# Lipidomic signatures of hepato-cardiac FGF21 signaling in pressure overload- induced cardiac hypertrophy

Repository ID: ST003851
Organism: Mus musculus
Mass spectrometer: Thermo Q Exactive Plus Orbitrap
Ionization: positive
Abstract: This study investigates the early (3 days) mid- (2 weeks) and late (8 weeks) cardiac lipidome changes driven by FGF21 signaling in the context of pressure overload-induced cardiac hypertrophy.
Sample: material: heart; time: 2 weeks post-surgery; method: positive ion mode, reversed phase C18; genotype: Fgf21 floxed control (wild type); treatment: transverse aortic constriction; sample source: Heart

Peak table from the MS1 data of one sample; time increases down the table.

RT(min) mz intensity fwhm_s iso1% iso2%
5.94 170.1172 6.8e4 47 - -
5.96 838.5366 1.9e5 6 44 -
5.96 872.5386 1.6e5 11 - -
5.96 794.0582 8.3e4 5 - -
5.96 1004.7588 7.5e4 7 - -
5.97 714.5070 5.7e5 9 43 12
5.97 742.5750 1.7e5 11 - -
5.97 195.1224 1.6e5 18 - -
5.97 837.5593 1.4e5 13 - -
5.97 570.4569 9.8e4 52 - -
5.97 432.2795 8.3e4 51 - -
5.97 862.5082 7.0e4 11 - -
5.97 722.5755 6.8e4 6 - -
5.99 426.3205 2.8e5 8 65 -
5.99 850.5934 8.5e4 6 - -
5.99 1024.6771 7.8e4 6 - -
5.99 226.1585 6.7e4 46 - -
5.99 886.4944 6.7e4 11 - -
6.01 746.5126 1.2e6 8 - -
6.01 851.6340 4.1e5 7 47 15
6.01 889.5286 1.6e5 15 42 -
6.01 554.4773 1.0e5 6 - -
6.01 768.4963 9.1e4 7 - -
6.01 916.6828 8.3e4 13 - -
6.01 556.4414 7.5e4 50 - -
6.02 743.5793 8.4e4 12 - -
6.02 796.5263 7.3e4 6 - -
6.04 745.5854 1.2e5 7 52 -
6.04 765.6362 8.8e4 6 - -
6.04 742.5390 6.7e4 6 - -
6.06 751.5837 1.6e6 7 46 14
6.06 788.5576 1.1e6 15 48 -
6.06 836.5193 2.6e5 7 48 -
6.06 438.3780 1.3e5 55 - -
6.06 808.4858 8.0e4 6 - -
6.06 623.5030 7.9e4 13 - -
6.07 376.2944 7.0e5 7 47 -
6.07 786.5038 4.7e5 7 52 -
6.07 404.2635 1.1e5 19 - -
6.07 327.0073 7.4e4 54 - -
6.07 908.6156 7.2e4 9 - -
6.09 738.5071 1.7e6 13 45 9
6.09 589.5185 1.7e5 9 41 -
6.09 760.4898 1.4e5 7 49 -
6.09 777.6121 1.3e5 11 55 -
6.09 362.2528 8.7e4 52 - -
6.11 195.1224 1.6e5 4 - -
6.11 302.1954 9.0e4 51 - -
6.11 348.2372 8.9e4 30 - -
6.11 388.2110 8.1e4 52 - -
6.12 353.2916 3.8e5 7 45 -
6.12 798.5036 2.5e5 9 54 -
6.12 222.1484 8.9e4 46 - -
6.14 838.5708 1.8e5 6 58 -
6.14 376.2321 1.1e5 16 - -
6.14 362.2164 1.0e5 48 - -
6.14 416.3726 8.6e4 47 - -
6.14 330.2267 7.7e4 49 - -
6.16 364.2321 1.3e5 14 - -
6.16 346.2215 1.2e5 52 - -
6.16 290.2682 1.2e5 51 - -
6.16 696.4861 9.4e4 4 - -
6.16 208.1328 9.2e4 37 - -
6.16 516.3314 9.0e4 49 - -
6.16 875.6450 7.4e4 5 - -
6.16 422.2740 7.2e4 12 - -
6.16 852.6224 6.9e4 5 - -
6.17 601.5184 9.6e5 7 42 -
6.17 812.5190 4.1e5 5 47 -
6.17 563.5028 3.5e5 3 - -
6.17 877.6417 2.3e5 4 45 -
6.17 718.5822 1.7e5 4 - -
6.17 460.2682 1.6e5 16 - -
6.17 318.1903 1.4e5 51 - -
6.17 960.7331 1.4e5 4 - -
6.17 802.6073 1.3e5 4 - -
6.17 388.2685 1.2e5 18 - -
6.17 406.2791 1.1e5 16 - -
6.17 418.2791 1.1e5 13 - -
6.17 229.2270 1.0e5 18 - -
6.17 320.2060 1.0e5 15 - -
6.17 358.2580 9.8e4 48 - -
6.17 366.2477 9.3e4 51 - -
6.17 344.2422 9.3e4 50 - -
6.17 302.3046 9.2e4 52 - -
6.17 434.2740 8.6e4 11 - -
6.17 408.2584 7.1e4 11 - -
6.20 740.5592 9.5e5 14 49 -
6.20 730.5379 8.4e5 7 37 -
6.20 385.2726 7.8e5 7 - -
6.20 781.5573 7.4e5 7 - -
6.20 844.5829 5.4e5 18 45 -
6.20 584.2971 5.1e5 5 - -
6.20 762.5057 4.3e5 7 - -
6.20 566.2872 4.2e5 5 - -
6.20 882.5789 4.0e5 7 38 -
6.20 759.5630 3.3e5 7 - -
6.20 360.2372 1.2e5 18 - -
6.20 446.3104 8.3e4 52 - -
6.20 374.3409 7.7e4 52 - -
6.23 766.5740 1.4e6 8 49 -
6.23 820.5811 1.2e6 15 33 -
6.23 844.5205 6.3e5 6 - -
6.23 718.5369 3.6e5 8 - -
6.23 707.5848 2.9e5 6 - -
6.23 225.2086 1.3e5 5 - -
6.23 374.2529 1.2e5 17 - -
6.25 850.6042 5.3e5 5 - -
6.25 525.0444 4.2e5 7 78 -
6.29 805.8166 1.0e6 12 - -
6.31 807.3162 1.3e6 11 - -
6.31 188.1079 3.0e5 5 - -
6.32 201.7632 1.6e6 6 - -
6.32 202.0148 1.9e5 12 - -
6.35 791.5784 1.4e6 17 - -
6.35 764.5569 1.0e6 14 68 -
6.35 806.3056 9.1e5 9 - -
6.35 201.5146 3.9e5 11 - -
6.36 805.5755 7.4e5 11 - -
6.36 561.4039 4.8e5 11 - -
6.36 202.0168 4.7e5 9 - -
6.38 520.5082 4.1e5 10 - -
6.38 425.9889 3.0e5 8 - -
6.38 560.9017 3.0e5 5 - -
6.38 226.1196 2.9e5 12 - -
6.40 814.5343 4.0e5 12 - -
6.42 718.5367 6.3e5 9 54 -
6.45 829.5532 1.7e6 8 - -
6.45 831.5709 1.2e6 10 - -
6.45 817.5898 3.5e5 6 - -
6.45 776.5226 2.3e5 4 - -
6.45 204.9750 1.4e5 11 - -
6.45 169.0856 1.4e5 18 - -
6.45 195.1376 1.1e5 16 - -
6.47 169.1695 1.1e6 8 - -
6.47 577.5180 3.7e5 9 - -
6.47 514.5339 2.0e5 18 - -
6.47 204.9810 1.4e5 10 - -
6.47 452.3937 1.3e5 12 - -
6.47 205.0983 7.2e4 8 - -
6.48 810.5598 4.8e5 4 - -
6.48 781.5577 3.3e5 10 - -
6.48 162.0757 1.8e5 8 - -
6.50 171.1852 9.3e5 10 - -
6.50 327.0072 8.3e4 13 - -
6.50 205.1034 6.8e4 7 - -
6.51 746.5123 1.5e6 9 44 -
6.51 822.5992 1.9e5 7 - -
6.51 572.4363 1.3e5 14 - -
6.53 204.8547 4.2e5 9 - -
6.53 815.5395 2.5e5 8 - -
6.53 184.1805 2.4e5 25 - -
6.53 204.8522 2.3e5 11 - -
6.53 842.6039 2.0e5 8 - -
6.53 811.5875 1.9e5 9 - -
6.53 204.9829 1.9e5 7 - -
6.53 817.5940 1.8e5 15 - -
6.53 208.2704 1.7e5 7 - -
6.53 845.5253 1.6e5 11 - -
6.53 798.5994 1.5e5 10 - -
6.53 297.2416 6.7e4 10 - -
6.54 170.1730 1.9e5 18 - -
6.54 870.5398 1.9e5 8 - -
6.54 773.5789 1.6e5 12 - -
6.54 482.4042 1.5e5 16 - -
6.54 690.5444 1.4e5 14 - -
6.54 270.3148 1.2e5 6 - -
6.56 854.5635 1.6e6 11 67 18
6.56 752.5204 4.4e5 9 40 -
6.56 238.2272 1.7e5 23 - -
6.56 172.1886 1.3e5 13 - -
6.56 158.1537 1.2e5 18 - -
6.56 768.5530 1.1e5 8 - -
6.56 286.3097 8.8e4 15 - -
6.56 206.0663 7.2e4 10 - -
6.58 173.2009 1.4e5 17 - -
6.58 389.3962 1.1e5 21 - -
6.58 183.1013 1.0e5 18 - -
6.58 432.2793 9.4e4 6 - -
6.60 651.5340 1.4e6 21 49 11
6.60 589.5180 2.2e5 12 38 -
6.60 163.0750 2.1e5 23 - -
6.60 890.6149 2.0e5 10 41 -
6.60 949.6643 1.3e5 5 - -
6.60 178.1223 1.3e5 18 - -
6.60 369.3508 6.8e4 7 - -
6.61 659.4913 8.5e5 10 85 -
6.61 858.5227 6.7e5 10 53 -
6.61 439.9961 5.3e5 8 86 -
6.61 923.6481 4.3e5 10 58 -
6.61 774.5433 3.4e5 8 - -
6.61 937.6640 2.4e5 8 - -
6.61 199.1801 2.2e5 24 - -
6.61 816.5533 1.8e5 9 79 -
6.61 846.5622 1.7e5 10 - -
6.61 661.5280 1.7e5 8 - -
6.61 344.2270 1.6e5 11 - -
6.61 528.4099 1.5e5 18 - -
6.61 283.1744 1.5e5 9 - -
6.61 152.0703 1.2e5 11 - -
